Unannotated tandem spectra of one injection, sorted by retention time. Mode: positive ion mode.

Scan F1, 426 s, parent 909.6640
233.1754=1000
117.0883=834
175.1291=661
291.2218=466
157.1215=411
101.0906=375
204.1518=336
137.1027=324
349.2605=310
291.7172=272
99.0732=228
599.4545=228
166.1250=212
159.1305=192
87.0381=183
657.4716=180
262.1822=168
195.1510=154
273.2116=139
320.2328=137
108.0828=135
541.3992=132

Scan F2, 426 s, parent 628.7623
628.7630=1000
203.0890=155
166.1224=141
249.0586=141
497.2371=137
474.7786=123
86.9998=116
216.1738=116
620.0580=116
137.1054=113
201.0886=113
288.2416=113
343.2118=109
387.2411=109
474.8219=106
561.0007=106
222.0615=102
157.1171=99
251.1709=99
264.0864=99
313.1524=99
581.9856=99

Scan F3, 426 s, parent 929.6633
929.6660=1000
447.3024=309
853.5815=240
416.3104=235
355.0667=230
505.3286=230
389.2567=221
331.2213=184
621.4189=180
883.4929=175
407.0221=166
347.1430=161
679.4564=161
737.5035=152
340.7343=147
293.1990=143
795.5563=143
389.2981=138
273.1449=134
762.2478=134
310.7006=129
356.0677=129

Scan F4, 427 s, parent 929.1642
929.1649=1000
389.2563=421
505.3399=421
177.1195=333
738.5159=302
186.1259=271
911.6343=271
244.1637=264
175.1197=258
235.1617=258
99.0753=251
447.2890=233
680.4894=233
795.5690=214
302.2233=208
245.1732=201
621.4315=201
332.1874=195
815.5064=195
101.0901=189
247.9943=182
855.6495=176

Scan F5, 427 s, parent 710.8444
365.1374=1000
707.5847=535
108.0811=390
366.1386=360
708.5786=254
175.1318=223
215.1551=198
117.0875=174
204.1510=143
195.1488=136
137.1043=126
166.1252=120
563.3787=112
87.0377=97
707.5106=97
233.1670=93
101.0922=91
159.1337=89
215.8166=89
264.2236=85
627.4105=81
259.8379=74

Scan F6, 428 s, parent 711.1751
365.1378=1000
175.1335=474
366.1352=432
117.0883=419
186.1225=343
166.1257=248
99.0751=198
193.1434=189
196.1407=186
679.4695=186
708.5754=184
707.5839=179
708.4962=176
234.8290=156
707.4781=151
282.1955=136
117.9526=134
505.3409=134
709.5697=124
195.8039=119
115.0714=112
215.1559=112

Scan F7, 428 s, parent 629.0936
629.0949=1000
193.7744=168
247.8339=149
415.2415=139
621.4216=125
234.1075=94
627.2568=94
213.1207=79
496.3253=79
154.0565=77
174.0739=77
233.1754=77
283.2768=74
167.0491=70
194.1067=70
328.1778=70
606.4014=70
343.2407=67
115.0710=65
409.2449=65
491.2977=65
626.0731=65

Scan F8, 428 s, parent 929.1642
929.1695=1000
563.3798=370
447.2898=360
244.1663=354
273.1873=291
175.1365=281
360.2439=275
302.2139=228
621.4230=212
272.1835=206
926.6793=206
737.4992=201
853.5907=201
920.6716=196
911.6747=175
679.4631=169
870.9951=169
329.7550=164
645.4588=159
267.9736=153
668.1817=153
371.2397=148

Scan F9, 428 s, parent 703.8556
365.1350=1000
175.1305=227
99.0748=161
117.0870=159
234.1758=135
137.1024=134
108.0810=130
233.1740=118
115.0701=96
166.1242=81
657.4742=81
87.0458=63
109.0828=56
95.0776=51
355.1598=51
157.1235=49
310.2770=49
366.1331=49
661.9993=49
688.7035=49
291.2125=47
209.0084=44

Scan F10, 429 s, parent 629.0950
629.0923=1000
175.1303=98
563.3801=96
137.1034=87
261.1341=78
193.7740=71
438.2819=71
213.1176=70
357.1988=67
232.1073=66
233.1469=66
157.1136=57
157.0066=51
194.1065=51
262.1410=51
142.8224=48
175.0861=48
505.3379=48
215.1608=47
589.5245=47
208.7819=46
213.7841=46

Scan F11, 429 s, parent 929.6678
929.6621=1000
679.4565=784
737.5016=608
447.2949=561
157.1173=547
186.1191=446
505.3409=446
853.5828=412
795.5697=331
563.3896=317
796.5465=317
621.4117=297
795.5339=290
331.2043=277
302.2143=270
215.1426=263
389.2477=263
428.7955=250
620.3458=250
108.0823=243
177.1209=243
680.4734=243

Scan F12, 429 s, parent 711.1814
365.1375=1000
366.1433=719
99.0754=403
708.5901=391
117.0838=359
108.0817=300
707.5713=272
137.1021=238
273.1855=238
215.1440=203
505.3311=197
175.1294=194
233.1660=184
186.1250=181
195.1491=181
679.4254=175
166.1272=162
173.1039=144
115.0712=141
708.4898=137
679.4659=134
337.0732=116

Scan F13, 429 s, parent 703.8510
365.1368=1000
117.0858=386
108.0835=287
175.1320=287
99.0772=208
233.1735=174
366.1343=127
157.1335=126
87.0369=113
291.2164=88
425.3180=77
137.1019=68
583.8947=68
339.0847=66
641.4842=66
696.0554=61
83.0814=57
289.1927=56
407.2897=56
496.3467=56
700.6266=56
166.1250=54

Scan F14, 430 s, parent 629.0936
629.0943=1000
99.0758=108
108.0821=106
627.2672=93
233.1266=76
197.1057=72
505.3276=69
563.3859=69
194.1106=68
213.1207=62
351.3103=56
232.1116=55
261.1338=55
203.1824=53
270.7381=53
627.3607=53
247.8264=49
460.7634=47
205.1881=46
213.7866=46
153.9858=45
175.1269=45

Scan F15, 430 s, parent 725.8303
725.8289=1000
663.4481=332
664.4602=207
117.0877=193
607.3942=149
495.2645=111
174.0747=109
496.3329=109
99.0770=107
551.3161=102
665.4701=86
563.3807=84
439.1882=81
525.3729=75
723.4890=75
722.4898=70
408.2923=67
267.8418=63
321.1808=63
351.2222=63
115.0689=61
251.8141=61

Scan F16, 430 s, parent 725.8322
725.8325=1000
663.4526=453
551.3277=375
664.4548=271
175.1336=263
607.3952=197
685.4306=182
244.1600=167
233.1781=165
723.8713=165
447.2869=134
203.0957=124
389.2562=117
495.2656=111
621.4195=109
665.4485=106
564.5008=104
723.5161=101
612.4237=94
658.0153=94
174.0710=91
319.1713=89

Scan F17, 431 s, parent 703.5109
365.1354=1000
117.0868=751
175.1326=736
108.0811=334
233.1742=285
309.2297=264
115.0716=246
99.0763=236
234.1800=150
291.2171=145
195.1511=140
204.1484=124
588.3007=117
157.1317=111
231.1596=106
253.1870=98
350.1729=96
366.1307=96
274.6962=91
111.0620=88
158.1228=88
425.3289=88

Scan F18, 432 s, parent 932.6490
932.6422=1000
929.6648=249
929.1664=190
930.1686=120
930.6932=75
621.4110=50
679.4634=50
737.5081=49
175.1246=47
447.2938=47
851.5646=43
313.2046=37
233.1672=35
930.7664=33
631.2892=32
868.3048=32
930.4661=32
244.1738=31
318.1860=31
923.5658=31
506.3362=30
680.4712=30

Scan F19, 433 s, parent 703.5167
365.1365=1000
233.1733=549
117.0872=542
175.1328=441
137.1064=403
115.0710=368
291.2179=267
366.1356=264
166.1230=257
99.0764=167
253.1991=135
535.2590=132
159.1338=122
195.1436=122
465.3379=122
466.3485=118
215.1628=108
483.3608=104
308.1173=101
537.4877=97
81.0593=94
108.0729=94

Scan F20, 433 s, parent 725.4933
725.4966=1000
663.4568=712
607.3875=264
664.4636=230
195.1453=202
723.8394=202
115.0704=181
380.2466=175
261.1305=141
337.0977=136
641.4252=136
679.4567=136
551.3257=133
99.0766=131
117.0881=128
608.4045=128
299.2751=126
143.0446=118
319.1781=113
157.1167=107
313.1990=107
603.1348=107

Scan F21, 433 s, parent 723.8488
663.4596=1000
551.3327=323
607.3998=305
117.0884=294
495.2715=291
108.0818=254
101.0911=221
685.4326=217
193.7731=202
232.1140=202
552.3359=202
115.0714=191
608.4023=188
414.2281=173
344.9048=169
175.1327=165
337.1035=162
664.4565=151
186.1269=143
267.8687=143
312.8730=140
99.0760=136

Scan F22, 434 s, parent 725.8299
725.8259=1000
663.4526=501
664.4583=183
117.0868=165
551.3330=137
724.1837=128
607.3906=119
305.8701=104
175.1308=100
552.3371=100
99.0760=98
718.5139=95
233.1716=83
322.2048=83
496.8347=83
351.2225=80
723.8349=80
685.4287=72
159.1362=71
118.0899=67
273.1920=65
665.4736=65

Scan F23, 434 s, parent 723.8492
663.4476=1000
664.4624=629
607.3870=492
551.3341=481
117.0871=460
685.4437=344
175.1288=328
495.2856=328
193.7713=323
331.2300=286
495.2643=281
331.1863=275
721.4261=254
166.1247=243
608.3544=233
467.3081=217
496.3448=217
262.2009=206
386.2235=206
319.1800=196
410.7710=190
204.1479=185

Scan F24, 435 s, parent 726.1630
726.1618=1000
663.4557=213
175.1333=188
724.5158=186
438.2870=180
331.2133=164
495.2640=155
664.4554=135
247.8289=133
286.8510=117
385.1915=117
496.3295=106
505.3347=102
723.8388=102
685.4225=100
115.0743=92
247.0652=86
292.2458=86
117.0887=84
291.2160=82
274.1791=78
364.2496=76

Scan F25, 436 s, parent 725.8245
725.8345=1000
663.4564=440
664.4622=226
438.2885=131
551.3309=131
166.1265=119
724.1774=118
607.3893=113
665.4583=113
233.1765=106
175.1325=98
115.0696=97
117.0816=96
213.1121=94
291.2156=93
247.8280=84
99.0741=80
383.2683=79
290.1507=78
467.3127=73
495.2631=70
137.1039=64

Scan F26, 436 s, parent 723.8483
663.4520=1000
607.3937=840
117.0875=695
664.4587=687
554.8619=580
439.2038=473
233.1736=458
554.3668=420
380.7450=389
247.8329=366
495.2542=351
251.8156=336
108.0783=328
290.1557=328
685.4484=321
387.9713=290
271.1609=282
386.7432=282
487.7757=282
530.4890=282
719.1557=282
445.2894=275

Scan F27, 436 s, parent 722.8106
663.4533=1000
117.0877=557
496.3333=371
363.9126=365
554.3618=353
233.1744=347
495.2868=347
664.4540=347
438.7938=335
290.1521=323
186.1223=311
291.1624=299
607.4220=293
612.9135=270
175.1321=263
409.7835=263
720.4667=263
685.4409=251
607.3851=245
261.1404=240
439.2894=234
337.1188=228

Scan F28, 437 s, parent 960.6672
960.6624=1000
958.1828=179
958.6975=165
795.5344=121
823.5801=85
117.0878=82
454.7036=82
313.1988=80
173.1153=70
157.1231=68
949.1073=68
101.0921=65
165.1636=65
447.2761=65
494.6988=65
898.0283=65
159.1374=63
309.9354=63
505.3491=63
573.0740=63
796.5316=63
497.7281=61

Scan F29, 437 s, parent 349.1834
349.1835=1000
247.1262=62
243.0217=61
238.8932=49
245.1345=44
254.8976=44
216.0327=40
169.1937=35
233.0079=35
278.9078=34
129.0509=32
192.9964=32
240.9828=32
272.9230=32
273.0697=32
292.0058=32
303.0947=32
224.9458=30
257.9565=30
347.2190=30
231.0544=29
276.9154=27

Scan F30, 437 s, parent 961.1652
961.1620=1000
959.6561=612
737.5045=142
371.1020=131
187.1272=114
959.1938=103
456.3202=101
99.0753=98
330.6966=95
911.6456=92
429.0979=87
225.0418=84
331.7241=84
603.3991=84
149.0565=81
181.0801=81
302.2155=81
522.3387=81
110.0974=78
958.1603=78
429.0506=75
503.3623=75

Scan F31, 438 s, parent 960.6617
960.6670=1000
186.1145=147
679.4540=108
637.4199=91
701.4438=82
821.9565=82
283.1271=78
911.6216=78
958.6526=75
206.1415=73
954.7383=71
229.2195=67
261.1084=62
273.1832=60
360.2508=60
195.1471=58
795.5363=58
952.1975=58
954.3343=58
254.0451=56
601.5133=56
619.4095=56

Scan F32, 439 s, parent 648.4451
337.1060=1000
648.4384=151
338.1038=116
380.7480=40

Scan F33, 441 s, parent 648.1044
337.1041=1000
648.1069=453
338.1077=232
267.1761=55
273.1869=44
117.0876=34
209.0230=33
319.1745=32
415.2330=31
223.0995=30

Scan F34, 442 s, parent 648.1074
337.1045=1000
648.1099=347
338.1123=84
249.0679=56
215.1391=49
351.2476=43
447.2890=42
249.0401=40
337.0404=39
380.2749=35
175.0895=32
391.9296=32
637.6202=32
101.0919=31
120.9902=31

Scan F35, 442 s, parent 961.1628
961.1638=1000
958.6829=109
795.5475=51
365.1287=47
959.1797=36
958.1888=35
958.0268=33
621.4174=30
835.5770=27
447.3051=25
293.1971=24
911.6417=23
215.1355=23
324.8080=23
313.1653=22
258.1614=21
417.0333=21
217.9342=20
476.3509=20
505.8598=20
873.6418=20
118.0911=19

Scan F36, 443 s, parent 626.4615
623.0307=1000
624.0326=282
117.0869=149
175.1315=89
137.1014=75
108.0823=72
541.0099=60
233.1759=54
247.9312=42
99.0776=40
101.0927=37
479.0052=35
290.9364=34
349.9645=34
245.9342=30
477.9902=30
622.0402=30

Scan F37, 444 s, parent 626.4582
623.0295=1000
624.0352=309
175.1298=125
117.0868=117
108.0820=85
245.9308=66
233.1775=64
115.0711=63
541.0139=61
137.1016=60
157.1191=55
559.0179=54
246.9202=48
99.0787=48
560.0318=45
247.9334=43
457.9922=42
622.0287=41
477.9925=40
456.9912=37
195.1412=36
185.9467=36

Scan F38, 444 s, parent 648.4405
337.1054=1000
648.4434=737
338.1090=103
175.1295=33

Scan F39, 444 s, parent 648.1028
337.1057=1000
648.1077=673
338.1097=158
117.0885=75
496.3331=57
195.1511=47
645.4058=34
248.1661=31
448.2934=31
588.5896=31
189.0020=30
328.1747=30
481.2270=30

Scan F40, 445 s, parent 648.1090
337.1040=1000
648.1077=684
338.1086=141
186.1227=53
99.0767=36
593.1997=32

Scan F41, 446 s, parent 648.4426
337.1048=1000
648.4415=885
338.1104=127
117.0872=52
365.1340=47
267.1740=43
505.3294=37
409.7769=35
235.1613=35
344.9123=35
305.8778=33
632.0036=32

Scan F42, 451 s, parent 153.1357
153.1367=1000
118.9356=144
142.9639=89
117.9283=59
143.9624=59
135.9353=57
101.0189=53
130.9649=43
149.9450=43
84.9543=42
133.9281=40
111.0624=38
108.9525=36
110.9701=36
131.9734=36
125.9630=32

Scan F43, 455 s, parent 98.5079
86.9995=1000
96.0056=543
90.9400=141
77.9913=129
88.9982=80
97.0054=71
89.9354=68

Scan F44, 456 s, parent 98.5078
86.9987=1000
96.0041=578
90.9410=152
97.0049=150
77.9932=121
88.9974=81
82.9955=79
95.0062=79
96.9894=60

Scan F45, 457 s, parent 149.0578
149.0581=1000
105.0282=140
131.9699=137
124.9536=117
146.0285=91
131.9280=65
106.0333=60
140.9470=60
98.9439=57

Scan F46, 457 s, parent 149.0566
149.0584=1000
105.0287=287
100.0170=84
88.9256=57
110.0048=44
140.9571=44
96.0508=42

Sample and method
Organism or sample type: Homo sapiens
Mass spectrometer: maXis
Run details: material: skin; clinical group: healthy
Dataset: DrugMetabolism
Repository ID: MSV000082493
